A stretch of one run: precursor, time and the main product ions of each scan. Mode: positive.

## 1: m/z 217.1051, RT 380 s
74.9138: 12,
86.9734: 7,
133.9270: 6,
140.0023: 7,
140.9926: 7,
155.9664: 6,
156.9806: 7,
159.0074: 5,
174.9549: 11,
176.9787: 9,
191.9747: 6,
193.2274: 7,
194.0904: 9,
195.0167: 7,
205.0898: 7,
211.0256: 7,
213.9931: 8,
217.1057: 100

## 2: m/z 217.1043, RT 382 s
116.9843: 10,
128.9853: 12,
133.9286: 33,
134.9246: 10,
141.9953: 17,
145.0667: 12,
151.9420: 10,
153.9366: 10,
162.0043: 11,
170.9825: 9,
174.9549: 9,
176.9698: 10,
177.0138: 16,
177.9941: 13,
193.0174: 14,
204.0396: 19,
212.9900: 11,
217.1033: 100

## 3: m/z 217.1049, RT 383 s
122.0141: 7,
133.9287: 6,
149.0104: 8,
151.9368: 11,
152.9792: 5,
157.0112: 9,
158.9705: 9,
159.0110: 10,
174.9617: 6,
176.0275: 7,
177.0103: 13,
186.1178: 10,
193.0283: 15,
194.9657: 6,
195.0061: 9,
202.1438: 8,
217.1040: 100

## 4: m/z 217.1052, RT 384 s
132.9570: 7,
133.9291: 10,
151.9724: 5,
155.0894: 11,
156.0326: 7,
157.0134: 9,
158.0081: 7,
159.0034: 6,
176.1089: 7,
177.0013: 16,
184.0218: 14,
186.9432: 7,
191.9711: 6,
192.9910: 12,
194.9820: 11,
208.1013: 10,
215.0866: 6,
217.1048: 100

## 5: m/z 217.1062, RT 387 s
98.9837: 8,
130.9987: 5,
163.0783: 10,
165.0090: 11,
171.1100: 9,
184.0945: 13,
192.9838: 9,
198.1823: 14,
202.1411: 10,
203.0679: 12,
217.1024: 100

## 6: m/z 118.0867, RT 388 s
74.9561: 9,
118.0879: 100

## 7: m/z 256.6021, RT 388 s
103.0766: 11,
107.0896: 27,
121.0340: 12,
123.9593: 14,
135.0787: 100,
144.9841: 11,
150.0445: 14,
156.0429: 22,
156.9551: 11,
169.0530: 35,
187.0357: 13,
199.0672: 34,
209.9830: 15,
211.0084: 11,
235.0620: 13,
236.0961: 14,
245.0875: 25,
254.1093: 33

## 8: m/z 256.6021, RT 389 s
107.0906: 23,
117.0723: 13,
135.0816: 100,
136.0849: 16,
149.0519: 14,
172.9760: 19,
178.0557: 27,
180.0506: 13,
185.0136: 21,
198.9821: 13,
199.0681: 19,
203.0257: 16,
207.0123: 29,
225.1214: 21,
227.0595: 21,
236.0902: 40,
245.0930: 83,
254.1008: 21

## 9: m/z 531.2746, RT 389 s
111.0455: 4,
118.0863: 4,
119.0857: 100,
120.0894: 7,
133.0647: 11,
135.0811: 4,
263.1272: 13,
397.2002: 7,
411.1826: 4,
531.2756: 25

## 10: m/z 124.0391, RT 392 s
123.0566: 49,
123.0926: 4,
124.0391: 100,
124.0853: 17

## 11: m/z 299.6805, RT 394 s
121.1034: 5,
145.1000: 5,
199.1534: 5,
215.1174: 9,
224.1243: 15,
225.1321: 5,
229.1348: 10,
232.1401: 5,
238.1384: 16,
247.1459: 35,
256.1509: 100,
256.8725: 4,
259.1638: 9,
265.1575: 12,
268.1586: 22,
274.1646: 6,
277.1665: 5,
286.1680: 6

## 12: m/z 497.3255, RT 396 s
355.2602: 15,
383.2929: 25,
411.2204: 17,
424.2733: 14,
429.2373: 24,
438.1987: 17,
438.2926: 14,
438.7842: 27,
447.2926: 18,
456.3012: 16,
459.3066: 28,
465.3057: 100,
465.8116: 72,
466.2994: 15,
474.2542: 14,
474.3119: 84,
474.8087: 25,
475.2812: 14

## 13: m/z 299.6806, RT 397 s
95.0833: 26,
107.0904: 26,
176.0951: 28,
220.1337: 30,
229.1404: 48,
247.1494: 37,
256.1511: 100,
257.1544: 34,
259.1639: 59,
264.2714: 32,
265.1531: 100,
267.7977: 31,
268.1598: 53,
268.2653: 26,
272.9078: 41,
280.1299: 31,
282.2781: 41,
288.1815: 37

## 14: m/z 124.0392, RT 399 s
96.0451: 3,
124.0400: 100

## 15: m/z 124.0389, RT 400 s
78.0358: 13,
80.0520: 7,
100.9414: 5,
113.9668: 10,
124.0410: 100

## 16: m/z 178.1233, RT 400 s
97.0180: 14,
113.0979: 15,
119.0504: 8,
137.9167: 5,
149.0151: 12,
153.9393: 8,
159.0117: 13,
167.0222: 12,
167.9745: 7,
171.9514: 7,
178.1253: 100

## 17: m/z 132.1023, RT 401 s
86.0972: 66,
87.0988: 9,
115.9610: 11,
132.1038: 100

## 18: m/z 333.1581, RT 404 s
131.0062: 8,
132.8859: 9,
137.0168: 7,
139.1517: 8,
141.8543: 8,
147.0353: 8,
152.0264: 8,
155.0299: 15,
160.0011: 7,
173.1308: 7,
189.1216: 9,
191.0224: 13,
218.0032: 9,
228.0480: 9,
270.8181: 11,
275.0832: 7,
285.2310: 8,
333.1570: 100

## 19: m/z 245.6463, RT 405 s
98.9739: 11,
134.1045: 11,
164.0435: 14,
179.0895: 14,
181.0903: 15,
186.0951: 12,
193.1013: 11,
195.0350: 16,
197.1098: 15,
216.1243: 16,
217.0546: 12,
221.0114: 13,
225.1310: 29,
226.1849: 13,
233.1185: 13,
234.1372: 100,
241.0717: 11,
243.1457: 15

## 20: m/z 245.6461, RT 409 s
93.0703: 17,
94.0688: 14,
99.9841: 14,
123.0762: 15,
167.0851: 17,
168.0904: 21,
175.0215: 13,
179.0931: 15,
181.0149: 19,
191.0351: 13,
193.1029: 15,
221.0206: 15,
225.1341: 83,
233.1245: 19,
234.1378: 100,
237.1420: 15,
238.2978: 14,
242.1384: 18

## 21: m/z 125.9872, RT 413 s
84.9623: 100,
102.9510: 10,
102.9907: 14,
106.0240: 14,
116.9736: 8

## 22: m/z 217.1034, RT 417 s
113.0883: 8,
128.9866: 7,
133.9273: 18,
135.9271: 11,
151.9392: 18,
152.0750: 10,
157.9921: 14,
174.9624: 7,
186.0304: 13,
192.9143: 9,
193.0061: 12,
193.9858: 9,
217.1051: 100

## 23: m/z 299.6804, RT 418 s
81.0707: 16,
175.1099: 11,
196.0965: 9,
206.1147: 27,
215.1206: 41,
224.1283: 17,
229.1344: 13,
238.0026: 10,
238.1410: 76,
247.1444: 75,
251.1891: 9,
256.1526: 83,
259.1527: 19,
265.1540: 21,
268.1324: 14,
268.1606: 100,
277.1721: 15,
282.2821: 53

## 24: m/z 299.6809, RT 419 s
85.0515: 14,
128.1089: 15,
168.0836: 10,
174.0965: 11,
188.9160: 10,
215.1378: 14,
220.1291: 18,
238.1451: 17,
247.1490: 30,
248.1563: 11,
256.1486: 56,
257.1480: 12,
258.9314: 11,
265.1591: 14,
268.1602: 100,
277.1642: 36,
282.2786: 56,
286.1632: 17

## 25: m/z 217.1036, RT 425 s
133.9325: 13,
135.9270: 5,
148.0040: 6,
162.1218: 8,
174.9521: 7,
176.9565: 6,
192.9700: 10,
195.0270: 9,
204.1345: 11,
204.9122: 8,
204.9891: 9,
217.1036: 100

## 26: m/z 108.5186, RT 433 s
87.0047: 89,
95.9968: 41,
96.0105: 89,
96.1301: 21,
98.0137: 100,
98.9522: 49,
99.9251: 43

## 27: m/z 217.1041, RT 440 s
130.9896: 8,
133.9323: 23,
176.0301: 14,
176.0637: 12,
176.9444: 6,
176.9897: 8,
177.9448: 7,
193.9947: 9,
198.0747: 11,
202.9478: 12,
217.1058: 100

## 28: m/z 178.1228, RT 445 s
91.0569: 18,
95.0836: 7,
123.9695: 11,
124.9011: 6,
135.0092: 9,
135.9202: 5,
136.9261: 11,
149.0032: 7,
153.9339: 7,
156.0001: 8,
156.0436: 7,
158.0570: 9,
178.1197: 100

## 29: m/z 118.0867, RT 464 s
116.9743: 18,
117.0774: 8,
117.9619: 4,
118.0873: 100

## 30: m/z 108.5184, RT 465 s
88.5126: 12,
89.5061: 10,
96.0120: 14,
97.5162: 17,
98.5133: 100,
100.0724: 5,
100.2878: 4

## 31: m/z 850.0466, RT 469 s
214.1780: 9,
239.1160: 12,
414.3175: 11,
502.3344: 11,
511.1470: 10,
526.3665: 9,
529.3698: 12,
598.6589: 10,
610.2574: 10,
632.3989: 13,
633.2845: 9,
673.4370: 10,
788.3995: 11,
797.4731: 11,
808.0029: 100,
808.9999: 27,
810.0247: 11,
850.0494: 69

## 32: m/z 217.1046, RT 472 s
80.9467: 6,
131.0005: 7,
133.9353: 12,
133.9693: 8,
134.1017: 6,
153.9374: 8,
172.9720: 6,
176.9518: 9,
192.9679: 5,
194.9775: 6,
195.0431: 7,
198.1210: 10,
199.1036: 11,
200.0097: 12,
202.1488: 14,
217.1046: 100

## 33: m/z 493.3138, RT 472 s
130.0534: 8,
137.0631: 8,
215.1412: 7,
257.0806: 8,
259.8280: 7,
372.4021: 9,
397.1361: 7,
414.9089: 11,
415.4930: 8,
417.8838: 8,
421.8239: 7,
428.7046: 7,
434.4420: 8,
454.8593: 8,
464.2772: 8,
475.4207: 8,
490.2996: 7,
493.3138: 100

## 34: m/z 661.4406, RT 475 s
126.0226: 9,
133.0443: 6,
155.9192: 7,
161.0202: 8,
183.1491: 10,
186.1306: 5,
229.1531: 100,
230.1671: 15,
256.0884: 6,
299.1623: 6,
334.1537: 6,
335.2090: 6,
382.9426: 7,
432.2429: 5,
530.3506: 8,
619.0031: 5,
622.2698: 6,
661.4368: 55

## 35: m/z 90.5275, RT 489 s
79.0213: 15,
83.0013: 12,
86.9843: 9,
87.0052: 100,
88.0058: 13,
88.0243: 9

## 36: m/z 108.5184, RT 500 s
78.0008: 52,
87.0072: 70,
96.0083: 38,
98.0159: 100,
105.0312: 32

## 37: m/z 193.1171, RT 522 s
83.0875: 44,
97.1033: 20,
129.0724: 17,
131.0031: 54,
132.0034: 17,
135.0444: 100,
149.0117: 31,
150.0258: 22,
150.1403: 28,
153.0538: 23,
161.9787: 18,
164.9891: 31,
168.9357: 18,
168.9785: 30,
175.1505: 25,
180.1192: 30,
184.0685: 28,
193.1182: 23

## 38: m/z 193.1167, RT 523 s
122.1083: 56,
131.0018: 67,
131.9946: 44,
133.9276: 40,
135.0405: 93,
146.9592: 95,
149.0195: 49,
149.1325: 44,
151.9415: 51,
152.9372: 44,
159.9690: 33,
160.9772: 47,
164.9794: 44,
168.9826: 100,
170.9731: 38,
173.9819: 42,
185.1255: 51

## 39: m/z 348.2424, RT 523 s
81.0741: 5,
95.0869: 4,
112.0284: 37,
122.1042: 4,
131.0011: 7,
135.1199: 11,
147.1193: 5,
149.0129: 8,
183.1032: 5,
223.0455: 4,
230.1365: 11,
237.2193: 11,
249.0979: 6,
297.1732: 5,
311.1938: 16,
325.7167: 5,
329.2198: 7,
348.2474: 100

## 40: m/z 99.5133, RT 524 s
78.0011: 24,
79.0009: 53,
82.9961: 24,
87.0051: 100,
88.0086: 24,
88.0248: 27,
96.0112: 16,
97.0115: 59,
97.0748: 9

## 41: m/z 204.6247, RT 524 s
79.0573: 11,
100.9915: 9,
124.9679: 8,
130.0458: 11,
131.0024: 21,
138.0859: 10,
149.0129: 29,
163.1114: 10,
166.9443: 8,
167.0250: 21,
177.1621: 15,
182.9989: 12,
190.0191: 18,
193.1152: 100,
198.9651: 8,
199.0035: 7,
203.0729: 12,
203.0960: 8

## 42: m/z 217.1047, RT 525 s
132.9592: 8,
135.8997: 13,
135.9300: 27,
151.9350: 9,
171.9435: 9,
173.1007: 13,
174.9605: 12,
175.9086: 11,
177.9490: 7,
190.9491: 6,
192.9595: 10,
193.9907: 10,
194.9727: 12,
196.1176: 16,
198.9133: 13,
207.1439: 22,
217.1016: 100

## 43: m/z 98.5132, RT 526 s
78.9977: 79,
87.0039: 100

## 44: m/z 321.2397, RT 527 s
83.0869: 6,
85.1034: 6,
116.9966: 6,
133.0861: 5,
157.9865: 6,
190.8772: 5,
199.1050: 5,
201.0466: 6,
218.0178: 7,
249.0937: 6,
256.9670: 5,
266.7996: 5,
277.2202: 5,
278.9300: 7,
299.9017: 7,
308.9352: 5,
311.0169: 8,
321.2373: 100

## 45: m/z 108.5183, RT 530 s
78.0009: 38,
86.0053: 40,
87.0055: 100,
98.0112: 29,
105.0303: 26

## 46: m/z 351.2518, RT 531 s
136.1196: 12,
137.1322: 15,
167.0131: 15,
201.9784: 16,
203.9750: 14,
247.1005: 13,
268.8115: 12,
277.1261: 13,
289.1212: 13,
320.0139: 17,
325.9518: 13,
326.2028: 12,
330.2583: 12,
330.6538: 18,
339.2117: 21,
348.7505: 27,
349.2748: 24,
351.2471: 100

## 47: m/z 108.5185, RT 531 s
77.9989: 36,
87.0058: 100,
90.9509: 20,
96.0112: 41,
98.0129: 26

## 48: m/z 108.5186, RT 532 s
86.5055: 8,
87.0073: 52,
97.5171: 25,
97.9514: 5,
98.5131: 100,
106.5186: 14

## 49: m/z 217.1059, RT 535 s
74.9287: 8,
120.0606: 9,
133.9261: 16,
134.9644: 9,
142.9447: 13,
151.9403: 10,
169.9535: 9,
174.9009: 9,
174.9536: 30,
176.9591: 9,
177.0075: 8,
184.9898: 11,
186.0455: 11,
192.9699: 13,
193.9686: 11,
194.1955: 7,
201.1258: 9,
217.1054: 100

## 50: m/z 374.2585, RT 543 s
81.0723: 4,
95.0870: 5,
112.0293: 6,
123.1186: 5,
131.0022: 12,
149.0128: 13,
167.0225: 3,
197.1223: 4,
206.1216: 3,
243.1448: 4,
245.2311: 2,
263.2368: 9,
264.2383: 3,
319.1927: 10,
337.2053: 23,
337.2787: 4,
338.2033: 6,
374.2578: 100

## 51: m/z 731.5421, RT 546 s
125.0015: 12,
184.0736: 100,
185.0746: 6,
377.2679: 12,
378.2598: 4,
664.5807: 3

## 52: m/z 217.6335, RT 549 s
81.0728: 6,
131.0018: 38,
133.9336: 8,
147.1166: 6,
149.0116: 31,
161.1267: 6,
167.0217: 16,
175.1499: 5,
177.0190: 5,
183.1174: 5,
194.0692: 5,
194.1081: 5,
197.0728: 9,
197.1204: 100,
203.1835: 5,
206.1250: 80,
207.1302: 6,
215.1316: 10

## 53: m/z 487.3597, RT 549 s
135.0049: 5,
236.0773: 4,
237.0757: 5,
283.1812: 4,
320.1410: 4,
322.1756: 4,
331.1696: 5,
338.2024: 4,
341.7138: 4,
356.2438: 4,
359.2858: 4,
396.7718: 4,
399.2941: 4,
451.1864: 5,
485.1096: 4,
485.2981: 11,
485.3339: 4,
487.3621: 100

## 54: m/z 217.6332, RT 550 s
81.0732: 12,
82.9812: 4,
91.0557: 5,
95.0868: 10,
98.9760: 5,
100.9950: 5,
112.9925: 6,
121.0972: 3,
131.0016: 54,
149.0139: 48,
167.0212: 18,
197.1189: 91,
197.8143: 6,
202.1519: 4,
203.1869: 4,
206.1246: 100,
207.1364: 5,
216.1059: 4

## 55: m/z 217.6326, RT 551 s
81.0735: 6,
95.0848: 8,
100.9827: 4,
113.0974: 4,
121.0984: 6,
131.0018: 45,
132.0087: 7,
133.1041: 7,
137.1317: 8,
149.0135: 56,
150.0180: 8,
167.0232: 20,
177.1666: 5,
197.1200: 100,
198.1204: 4,
199.8150: 4,
203.1092: 4,
206.1252: 92

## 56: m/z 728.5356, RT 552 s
131.0015: 4,
184.0746: 19,
319.1928: 7,
337.2056: 4,
374.2567: 34,
374.7605: 20,
375.2585: 3,
377.2663: 100,
378.2699: 14,
551.3947: 18,
551.9007: 18,
552.4005: 8

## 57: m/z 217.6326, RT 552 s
81.0725: 4,
95.0850: 11,
96.8903: 3,
121.1016: 4,
123.1097: 3,
131.0019: 37,
149.0104: 23,
149.1293: 3,
153.1341: 4,
167.0217: 10,
169.0205: 3,
178.0937: 3,
181.9533: 6,
194.9908: 5,
197.1190: 100,
198.9628: 5,
206.1246: 92,
216.1058: 3

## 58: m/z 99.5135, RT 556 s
78.0019: 21,
87.0064: 50,
87.9924: 6,
88.0064: 35,
96.0114: 15,
97.0107: 100,
98.0071: 13

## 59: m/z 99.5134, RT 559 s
78.9981: 29,
87.0050: 31,
88.0051: 96,
89.0131: 19,
90.9498: 25,
97.0133: 100

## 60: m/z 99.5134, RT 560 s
79.0002: 22,
87.0048: 63,
88.0067: 62,
91.0050: 15,
96.0086: 20,
97.0084: 100,
98.0075: 49

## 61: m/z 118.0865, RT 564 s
76.9368: 4,
118.0872: 100

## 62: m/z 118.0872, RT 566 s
90.5095: 12,
118.0861: 100

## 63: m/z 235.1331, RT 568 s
85.1037: 17,
95.0850: 30,
109.1026: 24,
126.0317: 29,
127.9575: 15,
129.9787: 21,
133.9760: 13,
150.1007: 14,
156.9905: 11,
157.9771: 28,
158.9848: 11,
159.9900: 15,
165.9828: 11,
187.0033: 26,
187.9997: 41,
190.0019: 100,
191.9983: 50,
208.0071: 11

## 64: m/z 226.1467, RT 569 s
83.0892: 25,
98.9769: 10,
105.0366: 10,
124.0861: 12,
130.9997: 47,
137.1351: 13,
138.9786: 11,
140.0017: 9,
143.9613: 13,
148.9912: 10,
149.0106: 60,
167.0209: 30,
168.0269: 10,
185.1284: 14,
194.1225: 25,
203.1318: 35,
212.1349: 100,
216.1458: 9

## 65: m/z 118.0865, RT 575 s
76.9336: 6,
118.0865: 100

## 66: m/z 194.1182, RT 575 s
108.9778: 6,
135.0441: 48,
148.0920: 6,
150.9362: 3,
153.0658: 5,
159.0943: 6,
188.9634: 6,
194.1198: 100

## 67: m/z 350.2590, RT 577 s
112.9911: 3,
131.0022: 4,
136.0461: 3,
139.1403: 3,
167.0234: 4,
223.0477: 18,
231.1442: 4,
231.1722: 3,
232.1449: 4,
237.9527: 3,
239.2359: 4,
310.2162: 4,
313.2011: 11,
313.2774: 8,
330.7548: 3,
331.2107: 14,
332.2185: 4,
350.2575: 100

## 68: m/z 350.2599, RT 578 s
107.0889: 7,
116.9870: 7,
131.0037: 18,
149.0119: 24,
165.0885: 8,
167.1129: 8,
175.1524: 9,
194.1264: 10,
227.1970: 8,
231.1450: 25,
268.2597: 8,
293.0278: 9,
313.2067: 36,
313.2782: 20,
319.7127: 11,
331.2142: 37,
339.2227: 10,
350.2591: 100

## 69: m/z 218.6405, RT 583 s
81.0721: 12,
82.0751: 13,
83.0883: 6,
90.9800: 11,
93.0695: 11,
95.0879: 18,
109.1007: 12,
123.1208: 8,
130.9994: 40,
137.1350: 7,
149.0123: 63,
163.1516: 8,
167.0252: 16,
198.1272: 14,
203.1526: 7,
207.1324: 100,
216.1383: 8,
217.1059: 26

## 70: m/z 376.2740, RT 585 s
97.1014: 2,
112.0292: 26,
121.0355: 5,
131.0014: 10,
149.0108: 9,
167.0270: 3,
223.0470: 18,
244.1508: 10,
247.2460: 4,
265.2527: 4,
321.2055: 13,
339.2199: 37,
339.2876: 11,
340.2272: 4,
340.2852: 3,
357.2322: 6,
374.2055: 2,
376.2743: 100

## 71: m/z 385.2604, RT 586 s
109.1019: 22,
168.9825: 25,
189.0071: 19,
208.9942: 23,
223.0702: 14,
241.0203: 30,
243.0222: 14,
245.0255: 18,
247.2392: 16,
253.1373: 60,
265.2477: 19,
337.1809: 25,
339.2907: 39,
343.1909: 16,
355.1940: 22,
363.7737: 26,
383.1797: 15,
385.2645: 100

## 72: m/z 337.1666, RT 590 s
85.0279: 10,
108.0700: 10,
137.0594: 11,
154.9615: 10,
154.9992: 21,
157.0188: 19,
157.9935: 14,
171.0302: 23,
174.9900: 21,
176.9900: 22,
185.0113: 11,
189.0056: 29,
217.0220: 10,
225.0403: 16,
233.2225: 10,
292.1027: 10,
335.1558: 22,
337.1696: 100

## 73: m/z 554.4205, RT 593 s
112.0281: 5,
244.1527: 10,
265.2513: 4,
321.2113: 8,
339.2195: 25,
339.2902: 6,
340.2267: 6,
357.2322: 5,
376.2747: 100,
376.7759: 51,
377.2826: 14,
378.7722: 4,
395.2527: 3,
396.2536: 3,
554.4233: 26

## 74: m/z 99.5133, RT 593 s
87.0069: 17,
88.0055: 46,
96.0118: 30,
97.0093: 100

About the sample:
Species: Mus musculus
Mass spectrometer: maXis
Genotype: wild type
Health: NASH, obesity, HCC
Treatment: high-fat diet
Method: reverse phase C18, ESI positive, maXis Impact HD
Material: feces
Antibiotics: none
Extract: ethanol-water (9:1)
Strain: C57Bl/6
Time: 11 months
Study: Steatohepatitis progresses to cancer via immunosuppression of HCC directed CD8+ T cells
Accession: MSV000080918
